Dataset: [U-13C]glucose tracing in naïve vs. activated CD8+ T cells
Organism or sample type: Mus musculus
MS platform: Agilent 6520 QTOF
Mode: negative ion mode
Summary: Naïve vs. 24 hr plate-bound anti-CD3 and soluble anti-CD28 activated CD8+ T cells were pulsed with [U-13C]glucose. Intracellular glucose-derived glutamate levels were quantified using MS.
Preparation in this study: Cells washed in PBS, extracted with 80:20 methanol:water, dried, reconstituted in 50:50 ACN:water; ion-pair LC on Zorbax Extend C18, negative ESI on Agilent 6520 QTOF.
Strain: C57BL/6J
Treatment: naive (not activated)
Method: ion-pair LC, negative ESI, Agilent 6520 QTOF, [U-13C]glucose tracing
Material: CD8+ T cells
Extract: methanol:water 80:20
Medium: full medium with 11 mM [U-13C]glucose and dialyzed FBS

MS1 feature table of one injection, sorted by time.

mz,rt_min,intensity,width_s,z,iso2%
154.928,7.41,1.9e3,8,-,-
102.956,7.43,1.4e3,8,-,-
248.962,7.43,1.6e3,4,-,-
193.063,7.44,1.7e3,2,-,-
232.943,7.44,1.3e3,3,-,-
239.034,7.46,2.7e3,4,-,-
132.867,7.46,1.7e3,39,-,-
275.044,7.48,1.8e3,8,-,-
221.052,7.48,2.8e3,3,-,-
377.084,7.48,2.1e3,4,-,-
193.028,7.48,1.1e3,3,-,-
367.105,7.49,2.2e3,3,1,-
230.076,7.49,1.9e3,3,-,-
323.078,7.49,3.5e3,5,-,-
399.153,7.49,1.6e3,6,-,-
357.947,7.50,2.0e3,9,-,-
591.249,7.50,1.7e3,3,-,-
439.082,7.50,1.5e3,4,-,-
219.978,7.50,2.5e3,6,-,-
141.013,7.50,2.4e3,8,-,-
482.127,7.50,2.1e3,3,-,-
982.991,7.51,1.3e3,38,-,-
444.031,7.52,2.5e3,4,-,-
466.012,7.52,1.4e3,4,-,-
176.936,7.52,2.4e3,13,-,-
134.865,7.52,2.0e3,25,-,-
422.972,7.53,2.0e3,8,-,-
197.970,7.54,2.4e3,10,-,-
379.927,7.55,1.3e3,11,-,-
288.085,7.57,1.5e3,3,-,-
275.985,7.57,1.3e3,2,-,-
467.142,7.63,3.4e3,9,-,-
416.145,7.63,1.4e3,9,-,-
614.126,7.63,1.1e3,5,-,-
391.122,7.63,3.0e3,6,-,-
388.122,7.64,1.1e3,7,-,-
194.947,7.65,1.9e3,14,-,-
399.154,7.65,2.6e3,3,-,-
353.148,7.65,2.0e3,4,-,-
248.962,7.65,1.3e3,9,-,-
591.244,7.65,1.1e3,3,-,-
229.093,7.65,1.1e3,5,-,-
248.964,7.68,1.6e3,1,-,-
154.927,7.69,1.1e3,7,-,-
307.114,7.70,1.9e3,2,-,-
211.075,7.70,1.8e3,3,-,-
210.964,7.72,1.2e3,1,-,-
174.949,7.72,1.1e3,9,-,-
216.925,7.72,2.0e3,15,-,-
102.956,7.72,1.2e3,15,-,-
351.072,7.74,1.4e3,6,-,-
226.979,7.76,2.3e3,26,-,-
154.927,7.79,1.2e3,7,-,-
560.140,7.81,1.5e3,4,-,-
242.096,7.85,1.2e3,2,-,-
249.964,7.85,1.1e3,6,-,-
233.058,7.85,1.7e3,6,-,-
336.105,7.85,1.3e3,6,-,-
211.077,7.86,2.5e3,5,-,-
437.184,7.86,1.7e3,5,-,-
559.302,7.86,1.7e3,3,-,-
402.093,7.86,1.1e3,5,-,-
565.290,7.87,2.1e3,3,1,-
154.972,7.87,1.8e3,6,-,-
967.004,7.87,1.5e3,132,-,-
467.171,7.87,1.2e3,4,-,-
641.279,7.87,1.2e3,4,-,-
314.123,7.87,3.2e3,5,1,-
204.971,7.87,1.8e3,6,-,-
489.154,7.87,1.7e3,5,-,-
427.156,7.88,1.3e3,5,-,-
391.038,7.88,1.2e3,7,-,-
309.079,7.89,1.9e3,6,-,-
334.125,7.90,1.6e3,3,-,-
350.155,7.93,1.2e3,3,-,-
350.158,7.93,1.2e3,3,-,-
252.039,7.94,2.1e3,3,-,-
216.922,7.94,1.2e3,2,-,-
222.049,7.94,2.2e3,4,-,-
290.037,7.94,1.2e3,3,-,-
274.019,7.95,2.4e3,3,-,-
212.020,7.95,1.6e3,3,-,-
331.114,7.95,1.2e3,3,-,-
216.924,7.99,1.7e3,14,-,-
957.970,8.02,1.4e3,11,-,-
164.955,8.02,3.4e3,18,-,-
154.926,8.02,1.2e3,9,-,-
197.963,8.04,1.2e3,3,-,-
131.082,8.04,1.8e3,2,-,-
134.866,8.07,1.5e3,15,-,-
116.928,8.10,2.1e3,73,-,-
154.929,8.10,1.7e3,12,-,-
174.950,8.11,1.2e3,13,-,-
168.835,8.12,3.1e3,7,-,-
174.828,8.13,1.6e3,7,-,-
132.867,8.17,1.2e3,16,-,-
655.106,8.21,2.2e3,3,1,41
709.110,8.22,1.4e3,3,1,42
629.135,8.22,2.3e3,3,-,-
482.102,8.24,2.0e3,3,1,31
191.019,8.24,1.3e3,6,-,-
368.059,8.24,1.1e3,3,-,-
873.149,8.25,1.2e3,2,1,35
429.081,8.26,1.6e3,2,-,-
567.019,8.26,1.6e3,3,1,-
545.034,8.26,2.4e3,3,1,33
469.044,8.26,2.0e3,3,1,-
120.011,8.28,1.6e3,2,-,-
260.998,8.28,3.5e3,2,-,-
358.972,8.28,1.6e3,2,-,-
120.014,8.28,1.4e3,2,-,-
194.945,8.32,1.1e3,5,-,-
226.979,8.38,2.3e3,28,-,-
216.923,8.39,1.2e3,14,-,-
226.981,8.43,1.9e3,1,-,-
132.867,8.43,1.3e3,19,-,-
132.996,8.50,1.1e3,20,-,-
226.979,8.55,2.2e3,9,-,-
160.841,8.56,3.0e3,11,-,-
540.053,8.56,1.6e3,7,-,-
541.054,8.56,1.3e3,7,-,-
542.060,8.56,1.2e3,6,1,-
164.835,8.56,1.1e3,6,-,-
162.838,8.56,2.8e3,12,-,-
545.070,8.57,2.1e3,6,1,-
197.963,8.57,1.1e3,2,-,-
138.895,8.60,1.7e3,3,-,-
198.893,8.60,2.0e3,4,-,-
260.916,8.60,1.7e3,4,-,-
390.841,8.60,1.3e3,3,-,-
194.923,8.60,2.9e3,4,1,-
136.898,8.60,2.8e3,3,-,-
490.782,8.60,2.2e3,3,1,56
346.831,8.60,1.5e3,2,-,-
154.901,8.60,1.3e3,3,-,-
408.846,8.60,1.2e3,3,-,-
330.829,8.61,1.9e3,3,-,-
150.929,8.61,1.3e3,2,-,-
492.770,8.61,1.2e3,3,-,-
104.929,8.61,3.0e3,3,-,-
332.825,8.61,1.6e3,3,-,-
488.784,8.62,2.1e3,3,1,-
136.908,8.63,3.4e3,4,-,-
486.788,8.63,1.8e3,4,1,-
328.829,8.63,2.4e3,3,-,-
484.788,8.63,2.1e3,2,-,-
172.867,8.63,1.5e3,2,-,-
138.903,8.63,1.5e3,2,-,-
258.916,8.64,2.9e3,12,-,-
326.900,8.64,1.5e3,4,-,-
404.847,8.64,1.4e3,2,-,-
482.787,8.64,1.4e3,2,-,-
240.909,8.64,3.2e3,4,-,-
326.829,8.64,2.3e3,3,-,-
334.860,8.64,1.1e3,1,-,-
182.897,8.65,1.9e3,6,-,-
250.883,8.65,1.4e3,7,-,-
248.886,8.65,3.3e3,8,-,-
316.871,8.65,1.4e3,4,-,-
188.933,8.65,1.3e3,5,-,-
308.895,8.65,1.8e3,3,-,-
386.841,8.65,1.2e3,3,-,-
450.839,8.66,2.0e3,7,-,-
354.890,8.66,1.6e3,6,1,-
452.840,8.66,1.4e3,3,1,68
452.835,8.66,1.2e3,3,1,78
372.896,8.67,1.7e3,4,1,-
296.877,8.67,1.7e3,6,-,-
170.869,8.67,3.6e3,10,-,-
148.948,8.67,2.8e3,6,-,-
418.889,8.67,2.6e3,4,1,57
150.945,8.67,1.3e3,6,-,-
340.945,8.68,1.6e3,4,1,44
294.879,8.68,3.4e3,6,-,-
273.960,8.68,3.0e3,4,-,-
192.934,8.68,1.4e3,5,-,-
322.942,8.69,1.2e3,4,-,-
274.957,8.69,3.3e3,4,-,-
210.950,8.69,1.9e3,7,-,-
262.927,8.69,1.5e3,4,-,-
208.961,8.69,1.4e3,6,-,-
240.854,8.70,2.5e3,12,-,-
278.924,8.70,1.3e3,4,-,-
172.866,8.70,2.2e3,11,-,-
126.881,8.71,2.5e3,8,-,-
164.943,8.71,1.5e3,4,-,-
310.877,8.71,1.4e3,8,1,-
128.878,8.72,1.5e3,8,-,-
164.835,8.72,1.6e3,6,-,-
372.897,8.74,1.2e3,4,-,-
982.991,8.76,1.6e3,25,-,-
246.856,8.76,1.4e3,1,-,-
134.870,8.77,1.5e3,10,-,-
164.951,8.77,1.3e3,2,-,-
148.944,8.77,1.1e3,3,-,-
170.832,8.77,2.2e3,11,-,-
136.869,8.77,1.1e3,8,-,-
168.836,8.78,1.5e3,12,-,-
340.838,8.78,1.1e3,6,-,-
316.874,8.80,1.6e3,5,-,-
246.854,8.80,1.5e3,6,-,-
194.906,8.80,1.1e3,2,-,-
182.898,8.81,1.1e3,1,-,-
188.931,8.82,1.3e3,4,-,-
264.879,8.82,1.1e3,5,-,-
316.872,8.82,1.4e3,10,-,-
180.973,8.82,1.3e3,10,-,-
248.870,8.83,1.6e3,1,-,-
258.915,8.84,1.7e3,10,-,-
172.830,8.86,1.9e3,11,-,-
246.853,8.86,1.4e3,3,-,-
264.879,8.86,1.1e3,7,-,-
248.868,8.87,1.3e3,2,-,-
164.953,8.89,1.4e3,10,-,-
134.866,8.90,1.2e3,21,-,-
194.909,8.91,1.1e3,1,-,-
226.977,8.93,1.5e3,11,-,-
101.951,8.93,1.1e3,3,-,-
335.862,8.93,1.5e3,3,-,-
195.892,8.94,1.1e3,3,-,-
552.974,8.95,1.1e3,18,-,-
248.896,8.98,1.9e3,3,-,-
378.859,8.99,1.1e3,9,-,-
130.966,9.00,2.7e3,9,-,-
564.834,9.00,1.1e3,2,-,-
450.846,9.00,2.2e3,2,-,-
310.871,9.01,2.5e3,9,-,-
248.893,9.01,2.2e3,1,-,-
128.877,9.01,1.1e3,8,-,-
372.901,9.01,2.9e3,8,-,-
166.924,9.01,2.0e3,10,-,-
502.859,9.01,1.8e3,6,-,-
208.917,9.01,1.6e3,7,-,-
310.927,9.01,1.5e3,4,-,-
450.843,9.02,2.4e3,6,-,-
564.826,9.02,1.4e3,4,-,-
294.888,9.02,2.1e3,9,-,-
126.880,9.02,1.6e3,12,-,-
440.828,9.03,1.2e3,6,-,-
226.923,9.03,2.9e3,13,-,-
440.855,9.03,1.2e3,3,-,-
326.847,9.04,1.1e3,14,-,-
248.897,9.04,2.2e3,7,-,-
164.835,9.04,1.2e3,12,-,-
388.873,9.04,1.2e3,11,-,-
172.867,9.06,1.6e3,11,-,-
957.970,9.08,1.5e3,37,-,-
204.969,9.12,1.5e3,24,-,-
208.917,9.13,1.2e3,13,-,-
226.977,9.15,1.5e3,6,-,-
625.185,9.18,1.8e3,3,-,-
310.868,9.18,1.2e3,6,-,-
164.935,9.20,2.6e3,11,-,-
238.860,9.21,1.5e3,14,-,-
372.900,9.21,1.1e3,8,-,-
240.907,9.22,1.9e3,2,-,-
226.974,9.23,1.5e3,10,-,-
196.892,9.23,1.3e3,10,-,-
248.902,9.23,1.1e3,2,-,-
248.900,9.26,1.2e3,10,-,-
196.892,9.33,1.3e3,19,-,-
164.939,9.37,1.8e3,3,-,-
238.859,9.38,1.3e3,1,-,-
164.937,9.43,1.9e3,2,-,-
626.262,9.45,1.4e3,4,-,-
180.902,9.45,1.1e3,3,-,-
238.861,9.47,1.4e3,5,-,-
204.968,9.48,1.5e3,20,-,-
226.922,9.56,1.2e3,35,-,-
132.995,9.56,1.1e3,4,-,-
226.977,9.57,1.7e3,25,-,-
238.859,9.59,1.5e3,18,-,-
116.928,9.59,1.5e3,60,-,-
320.887,9.62,1.2e3,14,-,-
196.894,9.64,1.1e3,3,-,-
180.903,9.64,1.2e3,19,-,-
957.969,9.68,1.3e3,57,-,-
240.909,9.75,1.8e3,34,-,-
204.968,9.75,1.5e3,7,-,-
552.973,9.75,1.2e3,81,-,-
238.862,9.77,1.1e3,3,-,-
164.941,9.78,1.7e3,11,-,-
240.856,9.78,1.1e3,16,-,-
178.980,9.79,1.3e3,5,-,-
226.980,9.81,1.2e3,3,-,-
967.004,9.84,1.5e3,5,-,-
238.860,9.86,1.4e3,10,-,-
304.913,9.90,1.3e3,31,-,-
152.978,9.90,1.2e3,26,-,-
180.903,9.91,1.1e3,10,-,-
178.977,9.93,1.8e3,2,-,-
152.977,9.95,1.2e3,2,-,-
164.939,10.00,1.7e3,5,-,-
226.977,10.02,1.4e3,21,-,-
164.943,10.03,1.6e3,3,-,-
204.968,10.03,1.5e3,19,-,-
230.956,10.07,2.0e3,32,-,-
226.978,10.11,1.5e3,9,-,-
164.937,10.14,1.7e3,7,-,-
164.943,10.17,1.4e3,1,-,-
304.912,10.17,1.1e3,10,-,-
132.996,10.17,1.1e3,26,-,-
226.978,10.21,1.6e3,16,-,-
256.955,10.25,1.4e3,6,-,-
238.859,10.26,1.1e3,5,-,-
164.940,10.28,1.6e3,6,-,-
304.917,10.29,1.1e3,2,-,-
164.940,10.36,1.5e3,3,-,-
164.943,10.45,1.4e3,3,-,-
164.942,10.51,1.2e3,3,-,-
274.959,10.55,1.6e3,3,-,-
298.944,10.55,1.1e3,5,-,-
154.973,10.58,2.2e3,110,-,-
164.941,10.60,1.5e3,4,-,-
204.968,10.63,1.7e3,44,-,-
164.940,10.66,1.5e3,1,-,-
226.976,10.68,1.3e3,14,-,-
304.913,10.68,1.1e3,10,-,-
164.938,10.69,1.9e3,2,-,-
164.943,10.72,1.6e3,3,-,-
316.878,10.75,1.3e3,8,-,-
69.068,10.76,1.4e3,2,-,-
304.914,10.76,1.5e3,13,-,-
248.899,10.77,1.1e3,2,-,-
552.973,10.77,1.1e3,27,1,33
240.855,10.78,1.4e3,10,-,-
310.929,10.79,1.1e3,12,-,-
164.944,10.79,1.6e3,2,-,-
320.887,10.81,1.2e3,11,-,-
248.896,10.81,1.2e3,2,-,-
248.899,10.82,1.2e3,8,-,-
164.940,10.83,1.7e3,4,-,-
69.069,10.92,1.2e3,3,-,-
240.907,10.95,1.7e3,4,-,-
